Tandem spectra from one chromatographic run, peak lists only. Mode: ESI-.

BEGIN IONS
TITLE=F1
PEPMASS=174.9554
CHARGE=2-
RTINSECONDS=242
116.9274 4
118.9651 21
146.9602 100
174.9553 10
END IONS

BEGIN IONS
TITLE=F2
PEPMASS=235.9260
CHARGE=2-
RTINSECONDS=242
87.9241 59
88.9320 14
90.9473 7
102.9475 30
103.9190 100
106.9423 9
137.0346 9
146.9376 44
164.9299 13
190.9275 11
END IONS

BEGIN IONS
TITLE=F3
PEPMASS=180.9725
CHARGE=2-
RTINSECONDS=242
92.9188 100
92.9926 34
109.1319 4
112.9844 78
136.9088 61
136.9826 92
152.9160 4
180.9730 23
END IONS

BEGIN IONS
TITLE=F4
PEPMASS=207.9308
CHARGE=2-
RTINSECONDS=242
61.9871 23
87.9241 70
88.9319 7
103.9190 100
104.9268 11
105.9346 12
118.9426 7
123.9451 10
163.9276 7
179.9357 23
END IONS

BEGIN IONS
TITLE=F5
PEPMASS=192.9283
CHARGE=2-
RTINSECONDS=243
89.9246 7
90.9323 100
102.9324 33
105.9194 4
130.9385 6
146.9223 25
END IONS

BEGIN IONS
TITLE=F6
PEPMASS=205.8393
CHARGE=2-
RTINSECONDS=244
85.9289 9
101.9237 9
125.8721 100
157.8622 21
160.8412 25
161.8491 32
END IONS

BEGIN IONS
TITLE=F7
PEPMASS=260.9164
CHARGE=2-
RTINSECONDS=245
77.5158 3
89.9244 5
90.9324 71
102.9325 35
130.9386 7
146.9223 100
148.9385 7
162.9410 3
192.9284 14
END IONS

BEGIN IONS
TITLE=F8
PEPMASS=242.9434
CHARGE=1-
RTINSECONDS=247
118.9653 5
122.8934 4
146.9601 71
174.9552 100
END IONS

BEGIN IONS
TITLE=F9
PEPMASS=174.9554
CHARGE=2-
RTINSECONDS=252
118.9651 19
146.9602 100
174.9554 12
END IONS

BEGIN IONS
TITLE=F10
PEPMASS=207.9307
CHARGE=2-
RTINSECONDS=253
87.9241 100
88.9319 9
103.9190 95
104.9270 15
105.9347 12
106.9427 5
118.9424 4
123.9452 8
145.9295 6
179.9355 25
END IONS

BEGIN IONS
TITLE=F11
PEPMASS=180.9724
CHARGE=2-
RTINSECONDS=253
92.9188 7
92.9926 33
112.9844 100
136.9084 3
136.9825 91
152.9164 7
180.9728 24
END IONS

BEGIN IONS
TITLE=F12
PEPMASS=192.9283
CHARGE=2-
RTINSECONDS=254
89.9247 5
90.9323 100
102.9323 38
105.9195 5
130.9389 5
146.9223 29
END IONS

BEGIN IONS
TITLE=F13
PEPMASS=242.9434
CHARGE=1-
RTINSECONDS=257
118.9650 5
146.9602 66
174.9553 100
END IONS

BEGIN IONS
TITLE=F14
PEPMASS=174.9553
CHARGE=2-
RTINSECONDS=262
118.9651 19
146.9601 100
174.9552 10
END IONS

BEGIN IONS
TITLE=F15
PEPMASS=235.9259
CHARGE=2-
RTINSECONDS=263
87.9241 58
88.9319 20
101.9395 13
102.9476 36
103.9190 100
106.9424 11
145.9299 24
146.9375 43
164.9306 15
190.9272 13
END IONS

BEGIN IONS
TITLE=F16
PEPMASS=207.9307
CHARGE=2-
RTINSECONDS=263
87.9241 84
88.9316 8
103.9190 100
104.9269 14
105.9343 9
106.9419 8
118.9423 6
123.9450 11
127.8689 7
179.9354 26
END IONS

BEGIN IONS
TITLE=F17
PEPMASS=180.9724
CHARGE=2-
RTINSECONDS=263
83.0237 4
92.9185 7
92.9926 37
112.9845 97
136.9825 100
152.9167 4
180.9725 25
END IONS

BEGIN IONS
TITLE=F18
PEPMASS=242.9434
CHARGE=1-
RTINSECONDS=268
118.9651 5
146.9601 57
174.9552 100
END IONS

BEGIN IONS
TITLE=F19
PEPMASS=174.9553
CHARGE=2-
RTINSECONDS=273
118.9651 20
146.9601 100
174.9554 12
END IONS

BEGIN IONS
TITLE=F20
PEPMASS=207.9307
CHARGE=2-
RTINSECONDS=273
87.9241 88
88.9319 7
103.9191 100
104.9267 11
105.9347 9
106.9426 8
123.9449 12
127.8689 9
145.9303 5
179.9358 19
END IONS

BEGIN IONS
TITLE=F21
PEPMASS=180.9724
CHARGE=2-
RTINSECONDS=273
83.0238 3
92.9187 8
92.9926 34
112.9845 95
136.9083 4
136.9825 100
152.9163 4
180.9727 23
END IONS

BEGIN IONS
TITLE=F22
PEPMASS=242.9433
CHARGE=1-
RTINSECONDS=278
118.9651 5
146.9601 71
174.9552 100
END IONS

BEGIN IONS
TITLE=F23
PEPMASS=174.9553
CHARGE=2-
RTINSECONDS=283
118.9651 21
146.9602 100
174.9554 11
END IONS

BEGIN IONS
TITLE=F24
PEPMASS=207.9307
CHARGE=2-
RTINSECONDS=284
61.9870 4
87.9241 87
88.9318 6
103.9190 100
104.9268 12
105.9345 9
106.9422 6
118.9421 6
123.9449 10
179.9354 23
END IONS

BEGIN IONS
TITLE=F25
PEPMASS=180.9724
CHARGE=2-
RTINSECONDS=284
83.0237 4
89.0454 4
92.9188 7
92.9926 40
112.9845 94
136.9094 4
136.9825 100
152.9169 4
180.9727 25
END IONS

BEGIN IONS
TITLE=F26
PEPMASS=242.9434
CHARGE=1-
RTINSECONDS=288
118.9654 5
146.9601 66
174.9552 100
END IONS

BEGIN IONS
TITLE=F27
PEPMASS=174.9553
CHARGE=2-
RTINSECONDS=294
118.9650 20
146.9601 100
174.9553 10
END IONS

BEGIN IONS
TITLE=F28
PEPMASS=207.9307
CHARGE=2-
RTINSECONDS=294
87.9241 73
88.9318 7
103.9190 100
104.9270 12
105.9349 10
106.9424 9
118.9425 6
123.9455 9
127.8695 5
179.9357 20
END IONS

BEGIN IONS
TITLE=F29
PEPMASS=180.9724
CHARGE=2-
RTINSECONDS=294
83.0240 3
92.9187 7
92.9925 37
112.9845 92
136.9089 5
136.9825 100
180.9727 22
END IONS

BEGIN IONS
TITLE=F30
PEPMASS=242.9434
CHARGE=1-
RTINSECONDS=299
118.9651 4
146.9601 65
174.9553 100
END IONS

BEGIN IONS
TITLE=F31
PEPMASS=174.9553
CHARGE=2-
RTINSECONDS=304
118.9652 20
146.9601 100
174.9553 10
END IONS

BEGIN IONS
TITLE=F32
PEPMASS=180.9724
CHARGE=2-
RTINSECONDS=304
92.9185 6
92.9926 37
112.9845 97
136.9087 4
136.9825 100
152.9165 4
180.9730 24
END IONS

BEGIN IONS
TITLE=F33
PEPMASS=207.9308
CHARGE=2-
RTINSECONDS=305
87.9241 85
88.9316 7
90.9473 4
103.9191 100
104.9266 12
105.9347 8
106.9416 5
123.9451 15
145.9294 5
179.9357 23
END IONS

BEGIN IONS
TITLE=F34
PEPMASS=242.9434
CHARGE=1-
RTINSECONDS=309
118.9650 5
146.9601 67
174.9553 100
END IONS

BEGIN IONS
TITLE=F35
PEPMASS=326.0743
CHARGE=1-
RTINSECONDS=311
61.9871 100
125.0347 6
137.0345 24
263.0786 96
END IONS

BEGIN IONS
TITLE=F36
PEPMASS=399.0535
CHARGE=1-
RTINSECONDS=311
125.0344 6
137.0344 25
263.0786 100
END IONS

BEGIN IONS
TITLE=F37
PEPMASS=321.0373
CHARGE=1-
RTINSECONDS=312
125.0347 7
137.0346 25
263.0787 100
END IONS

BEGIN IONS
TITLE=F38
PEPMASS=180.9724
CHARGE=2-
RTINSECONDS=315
83.0237 6
92.9188 7
92.9925 40
112.9845 91
136.9826 100
152.9167 4
180.9729 22
END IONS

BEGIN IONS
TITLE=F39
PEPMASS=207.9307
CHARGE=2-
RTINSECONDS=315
87.9241 85
88.9318 5
103.9191 100
104.9269 12
105.9346 13
106.9423 8
118.9423 8
123.9452 14
163.9850 6
179.9356 23
END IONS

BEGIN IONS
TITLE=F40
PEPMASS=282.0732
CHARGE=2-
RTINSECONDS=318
100.0391 37
101.0233 5
107.0369 6
122.0234 6
137.0346 100
144.0298 5
152.0459 16
220.0724 54
264.0626 34
282.0731 79
END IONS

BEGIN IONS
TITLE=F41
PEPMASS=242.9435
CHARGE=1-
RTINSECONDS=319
118.9650 7
146.9602 72
174.9554 100
END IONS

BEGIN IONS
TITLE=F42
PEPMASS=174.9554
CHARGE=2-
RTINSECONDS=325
118.9651 20
146.9601 100
174.9552 10
END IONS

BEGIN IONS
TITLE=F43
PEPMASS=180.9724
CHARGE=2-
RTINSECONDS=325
92.9188 6
92.9927 36
112.9845 94
136.9826 100
180.9731 21
END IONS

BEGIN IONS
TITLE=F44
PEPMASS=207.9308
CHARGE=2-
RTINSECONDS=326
52.8549 4
87.9242 82
88.9320 5
103.9191 100
104.9266 12
105.9346 10
106.9424 8
123.9451 12
156.9850 4
179.9350 24
END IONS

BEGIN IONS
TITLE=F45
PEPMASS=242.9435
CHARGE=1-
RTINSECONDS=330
118.9648 5
146.9601 63
174.9552 100
END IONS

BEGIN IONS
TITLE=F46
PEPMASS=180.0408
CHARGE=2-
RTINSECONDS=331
107.0364 5
112.9845 4
122.0237 13
136.9828 5
137.0346 100
150.0184 7
178.0249 12
180.0408 46
END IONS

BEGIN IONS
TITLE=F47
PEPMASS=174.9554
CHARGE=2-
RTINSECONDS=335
118.9651 21
146.9601 100
174.9554 10
END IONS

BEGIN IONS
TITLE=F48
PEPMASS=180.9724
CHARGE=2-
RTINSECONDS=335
83.0237 5
92.9186 6
92.9926 35
112.9844 96
136.9088 5
136.9825 100
138.0386 10
152.9160 4
180.9729 19
END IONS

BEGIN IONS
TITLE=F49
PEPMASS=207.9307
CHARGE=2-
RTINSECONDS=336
87.9241 87
88.9318 9
103.9190 100
104.9268 15
105.9348 12
106.9429 6
118.9425 4
123.9455 9
156.8483 5
179.9352 21
END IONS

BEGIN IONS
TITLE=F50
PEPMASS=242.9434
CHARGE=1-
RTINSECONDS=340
118.9651 4
146.9602 73
174.9553 100
END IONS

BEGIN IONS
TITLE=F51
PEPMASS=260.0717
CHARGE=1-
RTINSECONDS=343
57.5071 4
61.9871 100
86.6025 4
91.5619 3
104.2439 4
122.8192 3
127.3711 3
129.9004 4
164.6953 3
196.0675 8
END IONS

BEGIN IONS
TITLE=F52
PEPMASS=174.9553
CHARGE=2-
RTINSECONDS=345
118.9652 20
146.9602 100
174.9555 11
END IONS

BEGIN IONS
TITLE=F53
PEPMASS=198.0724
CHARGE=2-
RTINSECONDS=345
122.0235 23
123.0272 46
137.0348 33
138.0384 79
151.0223 23
153.0516 35
154.0553 100
154.0677 36
155.0729 84
179.0288 33
END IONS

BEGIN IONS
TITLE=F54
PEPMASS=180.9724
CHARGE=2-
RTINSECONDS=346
83.0239 3
92.9190 5
92.9926 35
112.9845 98
136.9826 100
180.9731 24
END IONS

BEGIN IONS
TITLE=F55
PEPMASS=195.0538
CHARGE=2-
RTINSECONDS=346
122.0236 15
123.0273 34
137.0347 18
138.0383 52
151.0222 21
152.0441 16
152.0563 54
153.0495 100
177.0493 18
179.0284 23
END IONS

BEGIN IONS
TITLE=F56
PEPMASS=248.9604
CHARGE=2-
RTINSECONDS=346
112.9845 100
174.9177 5
180.9220 4
192.9283 6
202.9122 5
220.9224 5
END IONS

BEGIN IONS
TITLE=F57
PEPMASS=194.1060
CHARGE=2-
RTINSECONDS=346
92.0258 7
106.0285 6
122.0236 32
137.0346 55
147.0556 5
150.0187 21
151.0503 52
152.0455 100
176.0458 12
178.0247 18
END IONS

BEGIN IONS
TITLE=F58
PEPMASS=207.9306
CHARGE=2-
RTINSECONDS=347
87.9241 75
103.9190 100
104.9269 11
105.9346 8
118.9431 5
122.4500 4
123.9455 12
163.9868 4
173.8283 4
179.9355 18
END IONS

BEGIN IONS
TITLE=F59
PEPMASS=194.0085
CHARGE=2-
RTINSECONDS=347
92.0258 6
106.0285 4
122.0237 30
137.0346 43
147.0551 5
150.0188 18
151.0504 53
152.0456 100
176.0459 11
178.0251 18
END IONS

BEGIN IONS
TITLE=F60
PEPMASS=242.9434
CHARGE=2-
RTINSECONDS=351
118.9650 6
146.9603 68
174.9553 100
END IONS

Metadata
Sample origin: Homo sapiens
Acquired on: Thermo Q Exactive HF hybrid Orbitrap
Clinical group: peanut allergy
Time: infancy
Material: stool
Method: reversed phase C18, negative mode, targeted PRM, derivatized SCFA
Sample: chromatography: Reversed phase; Acquity BEH C18 (150 x 2mm, 1.7um); treatment: peanut allergy_infant
Project: Stool short chain fatty acid (SCFA) levels in peanut allergy
